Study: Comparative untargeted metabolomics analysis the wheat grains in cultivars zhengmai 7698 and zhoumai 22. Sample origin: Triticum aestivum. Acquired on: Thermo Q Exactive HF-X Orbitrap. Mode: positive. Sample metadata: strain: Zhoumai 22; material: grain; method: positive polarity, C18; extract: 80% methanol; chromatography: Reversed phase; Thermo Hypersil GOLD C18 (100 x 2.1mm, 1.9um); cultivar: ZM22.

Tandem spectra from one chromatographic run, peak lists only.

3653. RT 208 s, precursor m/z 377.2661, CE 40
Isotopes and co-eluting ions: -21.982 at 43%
strong (>30%): 214.198 300.966
medium (5-30%): 133.044 153.972 368.656 377.265

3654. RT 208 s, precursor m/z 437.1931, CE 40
strong (>30%): 214.144 214.183 214.223 300.970
medium (5-30%): 287.206

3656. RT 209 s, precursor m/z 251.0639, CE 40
strong (>30%): 136.062
medium (5-30%): 135.016 162.077 162.953 208.884 251.066
weak (<5%): 72.938 84.960 88.076 117.054 148.061 167.086 188.057 192.052 206.981 208.959 220.883 222.975 236.878 236.990

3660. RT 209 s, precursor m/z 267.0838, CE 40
strong (>30%): 136.061

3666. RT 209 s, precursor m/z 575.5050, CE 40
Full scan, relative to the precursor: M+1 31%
strong (>30%): 81.071 575.502
medium (5-30%): 55.055 109.101 140.997 300.953

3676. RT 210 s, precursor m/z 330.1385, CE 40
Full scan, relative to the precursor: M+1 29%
strong (>30%): 122.071 209.075 221.074 300.963 313.111 330.143
medium (5-30%): 190.056 239.291 314.863

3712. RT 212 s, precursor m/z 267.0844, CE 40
strong (>30%): 136.061

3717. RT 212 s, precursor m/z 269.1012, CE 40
strong (>30%): 136.062 137.066

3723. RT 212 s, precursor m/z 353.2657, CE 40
strong (>30%): 173.022 203.053 236.990 300.955 353.268
medium (5-30%): 71.071 98.976 138.928 139.167 184.064

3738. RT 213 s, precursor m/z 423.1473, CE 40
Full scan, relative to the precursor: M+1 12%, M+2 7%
strong (>30%): 423.147
weak (<5%): 53.924 228.093 261.094 265.936 300.958

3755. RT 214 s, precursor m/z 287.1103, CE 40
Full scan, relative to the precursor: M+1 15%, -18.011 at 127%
strong (>30%): 287.109
medium (5-30%): 55.935 81.034 263.906
weak (<5%): 53.039 95.940 120.010 124.039

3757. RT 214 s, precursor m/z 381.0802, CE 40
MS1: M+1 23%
strong (>30%): 214.785 381.077
medium (5-30%): 173.037 175.028 214.821 267.262 353.076

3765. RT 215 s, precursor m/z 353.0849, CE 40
strong (>30%): 213.873 353.081
medium (5-30%): 67.006 81.955 98.975 173.021 203.053 236.991 300.982
weak (<5%): 73.096

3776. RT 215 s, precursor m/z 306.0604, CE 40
strong (>30%): 174.039
medium (5-30%): 55.935 232.003 234.990 300.957 303.987
weak (<5%): 55.055 67.055 98.060 142.876 158.975 171.138 175.042 183.185 187.945 216.980 218.912 263.905 267.209 273.890 279.105 291.898

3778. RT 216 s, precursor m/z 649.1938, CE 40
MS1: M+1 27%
strong (>30%): 214.154 214.180 300.977 649.194
medium (5-30%): 179.104 319.270 488.666 558.643

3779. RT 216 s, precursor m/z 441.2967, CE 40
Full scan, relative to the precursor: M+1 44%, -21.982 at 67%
strong (>30%): 214.129 214.168 300.960 441.297
medium (5-30%): 88.962 214.085 214.211

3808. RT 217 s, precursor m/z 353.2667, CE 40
strong (>30%): 173.021 203.053 214.930 300.977 353.269
medium (5-30%): 84.961 86.097 154.873 214.956 236.990 270.873 311.328

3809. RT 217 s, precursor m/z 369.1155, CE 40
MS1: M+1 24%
strong (>30%): 300.965 369.116
medium (5-30%): 50.002 74.054 133.898 153.816 187.930 224.839 224.984

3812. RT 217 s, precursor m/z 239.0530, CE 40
strong (>30%): 53.940 55.935 57.071 81.070 84.960 86.097 95.086 133.065 136.075 153.955 181.917 183.913 210.884 224.928 224.965 239.053

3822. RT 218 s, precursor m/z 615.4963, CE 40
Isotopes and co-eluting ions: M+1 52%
strong (>30%): 217.161 615.495
medium (5-30%): 53.981 202.070 266.142 300.963 338.414

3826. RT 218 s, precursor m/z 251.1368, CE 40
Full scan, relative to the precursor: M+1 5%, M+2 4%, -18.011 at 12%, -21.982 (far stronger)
strong (>30%): 136.062 251.137
medium (5-30%): 162.077
weak (<5%): 117.055 162.954 188.057 192.052 208.884 220.160 222.974

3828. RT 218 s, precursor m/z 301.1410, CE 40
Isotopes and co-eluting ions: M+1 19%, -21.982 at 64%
strong (>30%): 139.039 144.971 181.049 208.959 258.051 265.181 286.047

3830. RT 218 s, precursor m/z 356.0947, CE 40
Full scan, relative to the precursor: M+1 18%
strong (>30%): 356.095
medium (5-30%): 215.090 217.767 300.959
weak (<5%): 63.998 86.097 123.097 149.864 215.029 217.814 243.849

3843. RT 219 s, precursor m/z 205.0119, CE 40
strong (>30%): 58.066
medium (5-30%): 190.997
weak (<5%): 108.081 146.060 177.957 191.972 205.013

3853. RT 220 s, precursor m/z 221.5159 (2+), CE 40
strong (>30%): 58.066
medium (5-30%): 104.107 130.065 148.076 158.060 160.075 175.087 217.596
weak (<5%): 55.935 59.069 74.061 90.948 105.935 111.080 118.942 121.065 132.044 157.076 175.148 175.977 193.159 203.082

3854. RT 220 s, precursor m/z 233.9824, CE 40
strong (>30%): 131.000 143.996 188.022
medium (5-30%): 55.935 72.938 84.960 90.948 105.980 117.980 119.995 125.985 142.016 155.996 158.012 159.991 164.957 177.957 186.006 204.016 206.032 216.986 217.013

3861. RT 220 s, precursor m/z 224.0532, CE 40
strong (>30%): 55.935 105.935 149.961 166.946 167.973 180.963 183.912 208.958 218.045 224.055
medium (5-30%): 70.959 72.938 86.097 89.941 90.948 130.980 134.105 168.926 193.965 194.940 197.930 201.924

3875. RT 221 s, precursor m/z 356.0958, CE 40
strong (>30%): 217.160 356.096
medium (5-30%): 56.921 267.252 300.944 300.979

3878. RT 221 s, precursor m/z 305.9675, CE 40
strong (>30%): 174.039
medium (5-30%): 215.890
weak (<5%): 55.935 72.938 81.070 90.948 95.086 98.061 215.934 234.990 261.889 263.906 273.890 300.967

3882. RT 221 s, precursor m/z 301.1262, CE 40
strong (>30%): 218.043
medium (5-30%): 181.050 258.053 286.047

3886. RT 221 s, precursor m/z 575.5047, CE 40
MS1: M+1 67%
strong (>30%): 67.055 81.070 300.975 575.496
medium (5-30%): 69.070 71.086 80.972 95.086 109.101 123.877 181.832 236.940 388.125

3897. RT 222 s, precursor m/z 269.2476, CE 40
strong (>30%): 136.062 137.066 215.115
medium (5-30%): 55.935 57.936 137.046 183.913 196.921 255.882
weak (<5%): 54.950 55.055 57.034 57.070 69.070 73.062 84.960 101.937 160.144 211.108 242.190 250.970 254.887

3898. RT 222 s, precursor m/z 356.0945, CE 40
strong (>30%): 300.962 356.097
medium (5-30%): 84.960 86.097 95.906

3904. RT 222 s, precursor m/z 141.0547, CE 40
strong (>30%): 62.352 69.787 80.796 84.244 116.966 130.981

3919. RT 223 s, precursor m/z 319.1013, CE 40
strong (>30%): 142.016 144.032 204.988 219.064 221.019 275.126
medium (5-30%): 86.097 118.988 119.996 131.000 140.001 158.010 160.027 162.043 162.941 172.999 178.972 188.022 215.034 217.048 223.059 273.113

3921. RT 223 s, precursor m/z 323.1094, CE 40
strong (>30%): 208.883 218.869 276.873 300.972 308.900
medium (5-30%): 87.878 190.873 219.870 225.012 226.893 236.879 258.864 279.120 280.868 323.111

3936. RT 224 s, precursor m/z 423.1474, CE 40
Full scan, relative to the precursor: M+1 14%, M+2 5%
strong (>30%): 423.147
weak (<5%): 91.112 218.061 218.086 238.133 261.095 277.959 300.978 406.794

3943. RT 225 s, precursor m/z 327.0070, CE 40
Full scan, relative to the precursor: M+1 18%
strong (>30%): 86.097 217.165
medium (5-30%): 55.935 72.938 92.067 237.012 251.998 300.964

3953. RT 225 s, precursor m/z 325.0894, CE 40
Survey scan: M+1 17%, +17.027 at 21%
strong (>30%): 325.089
medium (5-30%): 108.854 218.028 300.949 300.982

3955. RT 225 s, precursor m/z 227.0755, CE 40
strong (>30%): 55.935 183.912 201.923
medium (5-30%): 130.982 144.997 167.070 168.925 169.933 181.934 185.029 185.928 187.045 196.921 203.938 209.928 213.923 219.933
weak (<5%): 84.081 166.946 184.969 186.936 214.931

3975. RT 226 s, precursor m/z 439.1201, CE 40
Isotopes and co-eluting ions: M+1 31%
strong (>30%): 215.906 439.124
medium (5-30%): 127.132 148.905

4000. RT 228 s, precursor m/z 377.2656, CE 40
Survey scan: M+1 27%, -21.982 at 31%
strong (>30%): 215.137 215.163 377.263
medium (5-30%): 188.121 300.945 300.985

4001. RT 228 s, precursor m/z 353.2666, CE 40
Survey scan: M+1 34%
strong (>30%): 213.954 353.267
medium (5-30%): 86.097 184.884 213.929 300.974

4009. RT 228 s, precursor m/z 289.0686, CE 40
strong (>30%): 171.138 174.039 213.818
medium (5-30%): 55.935 57.071 63.897 84.960 98.097 185.042

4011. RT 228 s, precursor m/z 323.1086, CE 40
strong (>30%): 208.884 216.170 218.868 276.872 308.899 323.110
medium (5-30%): 51.941 123.003 181.051 204.220 208.980 219.871 225.013 226.893 236.878 258.862 280.868 300.963

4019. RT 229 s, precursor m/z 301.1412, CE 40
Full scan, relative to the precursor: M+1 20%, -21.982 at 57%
strong (>30%): 54.010 71.935 80.882 94.080 257.932 258.053 286.048

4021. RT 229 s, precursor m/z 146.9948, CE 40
strong (>30%): 54.244 56.943 59.479 62.341 76.230 84.382 90.948 136.298

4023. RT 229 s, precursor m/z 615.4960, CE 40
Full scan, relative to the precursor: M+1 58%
strong (>30%): 218.902 615.495
medium (5-30%): 131.982 300.967 330.722 446.948 460.215

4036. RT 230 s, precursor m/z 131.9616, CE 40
strong (>30%): 55.935 62.434 90.949 123.494

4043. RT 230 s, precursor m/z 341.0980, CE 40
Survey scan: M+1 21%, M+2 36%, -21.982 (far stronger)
strong (>30%): 217.147 217.173 341.098
medium (5-30%): 75.951 251.848 268.013 297.109 300.951

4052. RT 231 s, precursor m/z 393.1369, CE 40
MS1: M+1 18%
strong (>30%): 393.136
medium (5-30%): 86.097 132.942 300.955
weak (<5%): 247.305 289.015

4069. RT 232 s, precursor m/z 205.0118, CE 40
strong (>30%): 58.066
medium (5-30%): 190.996
weak (<5%): 108.081 146.060 176.981 177.956 205.013

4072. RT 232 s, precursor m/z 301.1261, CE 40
strong (>30%): 97.122 273.028 286.046

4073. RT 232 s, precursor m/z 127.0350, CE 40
strong (>30%): 117.040 127.039
medium (5-30%): 52.761 56.499 61.542 62.361 72.908 113.716

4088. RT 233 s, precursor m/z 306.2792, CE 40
strong (>30%): 174.039
medium (5-30%): 214.882 306.279
weak (<5%): 175.042 214.856

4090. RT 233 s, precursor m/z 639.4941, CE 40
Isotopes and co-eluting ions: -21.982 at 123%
strong (>30%): 215.233 215.259 300.962 639.494
medium (5-30%): 50.012 81.990 116.036 261.900 273.978 311.983 593.783

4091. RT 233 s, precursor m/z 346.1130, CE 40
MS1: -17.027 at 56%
strong (>30%): 166.050 184.061 215.226 215.238 215.271
medium (5-30%): 108.968 126.937 132.879 138.050 149.940 162.085

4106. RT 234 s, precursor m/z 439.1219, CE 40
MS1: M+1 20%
strong (>30%): 439.123
medium (5-30%): 137.866 174.838 286.199 300.976 378.752

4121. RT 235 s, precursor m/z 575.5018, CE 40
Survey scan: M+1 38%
strong (>30%): 300.964 575.505
medium (5-30%): 57.071 67.055 81.070 95.086 212.973 356.276

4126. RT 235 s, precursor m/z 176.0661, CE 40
strong (>30%): 55.935 72.938 90.948 114.984 130.979 148.990
medium (5-30%): 56.943 70.959 71.930 73.946 89.940 102.948 107.951 108.958 113.987 116.962 130.123 132.995 135.945 153.956 158.974 176.068
